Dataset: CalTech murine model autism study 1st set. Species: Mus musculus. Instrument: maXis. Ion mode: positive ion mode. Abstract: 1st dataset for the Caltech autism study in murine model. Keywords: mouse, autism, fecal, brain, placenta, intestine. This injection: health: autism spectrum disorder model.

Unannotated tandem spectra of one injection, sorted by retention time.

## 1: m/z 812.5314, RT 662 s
strong (>30%): 184.071 627.532 769.471 809.491 812.529
medium (5-30%): 164.007 185.072 207.996 341.297 415.216 487.221 628.540 629.544 649.520 671.500 672.506 808.490 810.481

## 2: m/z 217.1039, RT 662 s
strong (>30%): 217.104
medium (5-30%): 80.946 151.941 153.926 169.148 174.102 174.953 176.958 182.140 193.999 194.881

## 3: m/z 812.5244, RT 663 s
strong (>30%): 184.072 627.536 671.502 812.525
medium (5-30%): 120.963 164.008 208.002 441.249 628.532 629.548 649.523 672.498 675.536 769.483 770.479 808.487 809.495 810.485

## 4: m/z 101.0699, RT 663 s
strong (>30%): 101.068
medium (5-30%): 98.007

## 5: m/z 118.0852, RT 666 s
strong (>30%): 118.086
medium (5-30%): 76.937

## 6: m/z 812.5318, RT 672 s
strong (>30%): 184.072 627.532 812.529
medium (5-30%): 164.004 185.072 186.076 207.998 628.544 629.552 671.496 672.508 675.528 676.544 752.519 808.579 809.581 810.501 810.594

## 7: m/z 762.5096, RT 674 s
strong (>30%): 184.073 623.502 762.504
medium (5-30%): 120.965 164.007 185.077 577.517 599.512 621.488 622.490 624.507 625.516 719.461 720.463 759.553 760.584
weak (<5%): 463.221 758.563

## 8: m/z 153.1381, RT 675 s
strong (>30%): 153.138
medium (5-30%): 136.084

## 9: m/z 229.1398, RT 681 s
strong (>30%): 229.140
medium (5-30%): 129.974 163.963 186.982 211.126

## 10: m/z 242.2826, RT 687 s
strong (>30%): 242.285
medium (5-30%): 149.037 160.109 213.076 225.138
weak (<5%): 124.123 137.072 228.893

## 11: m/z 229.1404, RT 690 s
strong (>30%): 229.140
medium (5-30%): 131.057 170.982 177.127 186.983 201.092 211.124
weak (<5%): 150.049

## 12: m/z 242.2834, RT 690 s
strong (>30%): 242.285
medium (5-30%): 85.102 179.106 203.893
weak (<5%): 85.064 197.110

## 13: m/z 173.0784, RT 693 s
strong (>30%): 173.077
medium (5-30%): 89.074 100.073 116.067 133.930 151.943 154.970
weak (<5%): 118.065

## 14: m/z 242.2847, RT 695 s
strong (>30%): 156.178 161.072 198.222 199.226 239.801

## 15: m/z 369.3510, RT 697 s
strong (>30%): 369.353
medium (5-30%): 109.099 123.117 135.116 147.116 161.131 175.148 243.208
weak (<5%): 81.067 83.084 95.086 97.100 119.085 133.102 159.116 215.179 259.242 273.252

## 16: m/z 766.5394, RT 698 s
strong (>30%): 184.072 625.520 626.521 766.541
medium (5-30%): 185.076 197.010 308.292 339.294 340.290 577.535 623.505 627.538 762.601 763.489 763.611 764.532
weak (<5%): 123.113 124.998

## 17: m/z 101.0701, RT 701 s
strong (>30%): 101.070
medium (5-30%): 98.009

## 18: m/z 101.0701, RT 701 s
strong (>30%): 101.070
medium (5-30%): 98.007

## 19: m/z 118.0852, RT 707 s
strong (>30%): 118.085
medium (5-30%): 104.939

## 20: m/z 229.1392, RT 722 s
strong (>30%): 229.142
medium (5-30%): 116.070 142.968 142.991 146.956 149.070 174.112 184.092 186.986 204.989 211.118
weak (<5%): 119.971 145.952 163.955 212.080

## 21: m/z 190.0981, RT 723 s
strong (>30%): 190.099
medium (5-30%): 84.044 144.984 148.091

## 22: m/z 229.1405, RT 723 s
strong (>30%): 229.142
medium (5-30%): 119.974 149.106 157.069 163.962 165.167 171.107 184.883 186.956 211.151
weak (<5%): 161.088 181.976

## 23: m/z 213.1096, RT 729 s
strong (>30%): 130.087 213.112
medium (5-30%): 132.090 138.094 142.077 153.091 172.072

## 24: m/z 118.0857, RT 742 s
strong (>30%): 118.086
weak (<5%): 77.930

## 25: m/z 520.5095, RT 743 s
strong (>30%): 264.268 520.512
medium (5-30%): 252.264 253.275 265.271 282.279 502.503
weak (<5%): 178.084 193.193 198.229 205.192 264.167 264.966 283.285 503.526 517.284 517.359 518.238

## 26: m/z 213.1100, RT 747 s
strong (>30%): 130.084
medium (5-30%): 131.085 158.078 170.195 172.068 194.079 195.130

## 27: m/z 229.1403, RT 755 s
strong (>30%): 229.139
medium (5-30%): 145.954 148.088 163.963 186.980 213.115
weak (<5%): 107.965 118.066 118.966 147.073 149.071 169.988 187.081 187.965 188.107 189.107 190.097 211.124

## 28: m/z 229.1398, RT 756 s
strong (>30%): 229.142
medium (5-30%): 101.964 119.978 130.086 130.918 148.088 149.942 150.061 163.965 168.063 170.084 181.975 184.101 184.884 186.983 189.105 204.993 211.123

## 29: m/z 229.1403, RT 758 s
strong (>30%): 229.140
medium (5-30%): 119.972 163.961 169.982 181.972 186.980 189.113 190.101 211.126
weak (<5%): 147.091 158.966 162.991

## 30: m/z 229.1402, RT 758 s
strong (>30%): 229.139
medium (5-30%): 119.971 130.085 145.950 174.102 186.977 210.822 211.125 212.128
weak (<5%): 117.961 190.076 190.096 195.142

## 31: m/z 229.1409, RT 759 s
strong (>30%): 229.138
medium (5-30%): 107.060 127.966 130.084 145.956 163.963 164.937 165.959 169.981 186.974 213.104 213.126
weak (<5%): 143.057 181.972

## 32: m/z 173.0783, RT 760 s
strong (>30%): 173.076
medium (5-30%): 87.042
weak (<5%): 116.970 151.938 167.950

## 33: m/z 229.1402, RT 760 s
strong (>30%): 229.140
medium (5-30%): 81.068 118.968 119.975 142.990 147.078 147.961 148.084 163.966 170.962 174.079 181.963 182.988 211.128 212.123
weak (<5%): 145.949 187.940 187.990

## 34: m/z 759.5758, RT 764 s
strong (>30%): 184.073
medium (5-30%): 185.074 756.541 759.574
weak (<5%): 86.094 101.070 104.107 125.001 146.982 186.074 550.487 551.489 572.476 696.461 697.460 755.545 756.996 757.547

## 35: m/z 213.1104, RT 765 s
strong (>30%): 130.084 213.113
medium (5-30%): 97.100 131.090 145.043 147.020 153.091 153.159 156.099 170.185 194.956

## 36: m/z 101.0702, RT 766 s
strong (>30%): 101.070
medium (5-30%): 100.075 101.033
weak (<5%): 100.507

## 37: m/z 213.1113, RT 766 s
strong (>30%): 130.084
medium (5-30%): 83.081 102.090 111.115 129.046 130.057 131.088 170.182 172.948 173.087 189.954 194.943

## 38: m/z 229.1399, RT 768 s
strong (>30%): 229.143
medium (5-30%): 88.074 118.964 119.975 145.960 148.084 177.110 185.202 211.138

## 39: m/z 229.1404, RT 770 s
strong (>30%): 229.143
medium (5-30%): 109.968 119.972 125.131 142.989 156.969 169.986 170.029 189.084 189.112 212.134
weak (<5%): 182.971 186.974 202.992 204.949 204.991 211.124

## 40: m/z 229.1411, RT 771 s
strong (>30%): 229.141
medium (5-30%): 80.945 108.039 109.045 129.970 134.963 142.989 148.086 163.966 167.065 184.885 186.985 189.112 197.082
weak (<5%): 170.105

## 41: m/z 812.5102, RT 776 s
strong (>30%): 184.073 812.514
medium (5-30%): 146.982 185.076 207.995 463.222 528.248 623.507 624.509 695.462 754.535 755.541 808.586 809.521 809.588 810.595
weak (<5%): 167.985 443.253

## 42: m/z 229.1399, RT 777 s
strong (>30%): 229.140
medium (5-30%): 118.968 119.975 121.894 142.989 148.088 163.966 170.960 186.993 187.989
weak (<5%): 189.116

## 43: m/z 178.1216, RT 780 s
strong (>30%): 178.120
medium (5-30%): 110.070 119.049 133.078 137.922 149.109 163.108
weak (<5%): 118.975 153.939

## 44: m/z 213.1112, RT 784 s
strong (>30%): 130.086 213.111
medium (5-30%): 110.101 131.089 156.170 170.191 173.112 195.121 198.116

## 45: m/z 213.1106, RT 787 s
strong (>30%): 130.086 213.110
medium (5-30%): 84.079 96.881 131.087 170.191 171.194 182.109

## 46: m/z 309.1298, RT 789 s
strong (>30%): 309.128
medium (5-30%): 80.019 82.947 101.062 123.083 135.001 140.899 156.135 201.069 208.078 219.130 252.119 268.297 270.903 271.123 289.242 307.160 307.188

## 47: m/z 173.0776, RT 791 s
strong (>30%): 173.076
medium (5-30%): 87.045 130.150

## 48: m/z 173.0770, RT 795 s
strong (>30%): 173.077
medium (5-30%): 114.039 131.037
weak (<5%): 133.933 143.962 169.944

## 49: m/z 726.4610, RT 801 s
strong (>30%): 685.435 686.440
medium (5-30%): 687.443
weak (<5%): 184.072 664.464 685.328 688.443 703.457 704.444

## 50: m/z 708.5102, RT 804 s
strong (>30%): 184.073 439.201 495.264 551.323 607.390 663.455 706.540 708.511
medium (5-30%): 185.082 327.079 383.138 440.204 496.272 552.328 588.522 589.528 608.393 664.456

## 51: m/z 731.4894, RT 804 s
strong (>30%): 184.073 686.442 687.444
medium (5-30%): 688.446 728.531 729.524 731.493
weak (<5%): 146.980 185.076 186.076 545.452 663.453 669.455 670.443 685.430 689.451 705.446 727.976

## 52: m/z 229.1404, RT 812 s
strong (>30%): 91.979 129.970 130.085 148.081 149.069 163.956 167.061 187.121 188.117 189.116 205.994 211.074

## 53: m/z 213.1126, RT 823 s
strong (>30%): 130.087 213.110
medium (5-30%): 84.081 129.046 142.984 145.074 152.105 170.187
weak (<5%): 198.088

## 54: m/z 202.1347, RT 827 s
strong (>30%): 120.057 202.136
medium (5-30%): 80.945 82.047 122.048 133.974 135.000 159.105 159.974 161.098 177.973 184.088 195.986
weak (<5%): 182.981

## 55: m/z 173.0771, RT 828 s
strong (>30%): 173.077
medium (5-30%): 89.046 148.974
weak (<5%): 151.941

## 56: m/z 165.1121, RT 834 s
strong (>30%): 165.111
medium (5-30%): 107.058 119.970 123.088 124.086 125.082 136.119 148.071 153.981

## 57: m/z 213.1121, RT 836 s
strong (>30%): 130.086 213.111
medium (5-30%): 83.090 131.929 154.090 170.192 197.121 200.133
weak (<5%): 153.100

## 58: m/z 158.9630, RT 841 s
strong (>30%): 90.975 158.965
medium (5-30%): 76.932

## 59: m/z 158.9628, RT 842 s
strong (>30%): 90.976
medium (5-30%): 86.095 92.981 114.066 158.964

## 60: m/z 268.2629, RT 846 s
strong (>30%): 268.263
medium (5-30%): 80.948 82.945 83.089 99.116 111.113 121.089 169.048 176.051 184.027 198.996 206.897 214.125 225.120 226.254 250.106 250.925 251.106

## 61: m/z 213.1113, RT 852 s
strong (>30%): 130.087 131.091 213.114
medium (5-30%): 112.111 131.069 131.935 149.985 154.162 170.194 171.189 172.977 173.095 194.202

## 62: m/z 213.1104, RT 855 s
strong (>30%): 130.086 213.112
medium (5-30%): 102.060 114.125 126.087 129.048 131.088 132.017 133.932 145.042 146.997 153.165 170.190 172.967 180.104 195.128
weak (<5%): 129.957 131.925

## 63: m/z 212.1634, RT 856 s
strong (>30%): 130.086 170.188 212.161
medium (5-30%): 82.945 100.048 109.062 131.088 132.096 145.042 147.124 153.146 173.108 175.127 182.094
weak (<5%): 170.093

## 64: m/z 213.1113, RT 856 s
strong (>30%): 130.083 213.112
medium (5-30%): 97.067 97.099 113.016 153.164 170.192 171.192 177.112 195.122 198.087

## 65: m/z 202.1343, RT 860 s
strong (>30%): 120.058 202.132
medium (5-30%): 90.973 121.061 122.043 134.998 179.979

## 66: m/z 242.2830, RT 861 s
strong (>30%): 242.286
medium (5-30%): 85.101 90.969 127.036 143.122 158.970 176.064
weak (<5%): 158.080 179.984 203.116

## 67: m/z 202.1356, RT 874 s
strong (>30%): 120.056 202.135
medium (5-30%): 80.949 109.045 115.979 132.987 134.018 135.003 146.071 154.003 184.136 195.988
weak (<5%): 171.931 179.009

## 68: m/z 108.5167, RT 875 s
strong (>30%): 108.080

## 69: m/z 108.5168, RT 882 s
strong (>30%): 87.000
medium (5-30%): 82.995 86.006 94.010 95.992 97.010 98.013 98.948

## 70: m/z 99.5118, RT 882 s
strong (>30%): 88.005 97.009
medium (5-30%): 79.004 87.005 89.002 94.089 96.009 98.006

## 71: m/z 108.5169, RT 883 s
strong (>30%): 87.004 96.009 98.013
medium (5-30%): 74.934 77.001 77.998 79.000 86.004 89.005 89.919 90.950 95.011 97.009 98.097 98.875 99.948 105.014 106.020

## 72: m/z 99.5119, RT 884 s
strong (>30%): 87.004 88.004 97.009
medium (5-30%): 90.948 92.945 96.008 98.004
weak (<5%): 77.998 79.995 87.029 90.001 93.006 95.933

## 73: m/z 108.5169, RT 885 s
strong (>30%): 87.003 96.008
medium (5-30%): 86.006 105.013 106.019
weak (<5%): 84.077 87.033 95.013 97.011 98.014 100.014

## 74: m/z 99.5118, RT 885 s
strong (>30%): 87.003 88.003 96.009 97.009
medium (5-30%): 78.998 90.947 98.006
weak (<5%): 74.936 77.998 80.000 82.967 89.001 92.944 93.001
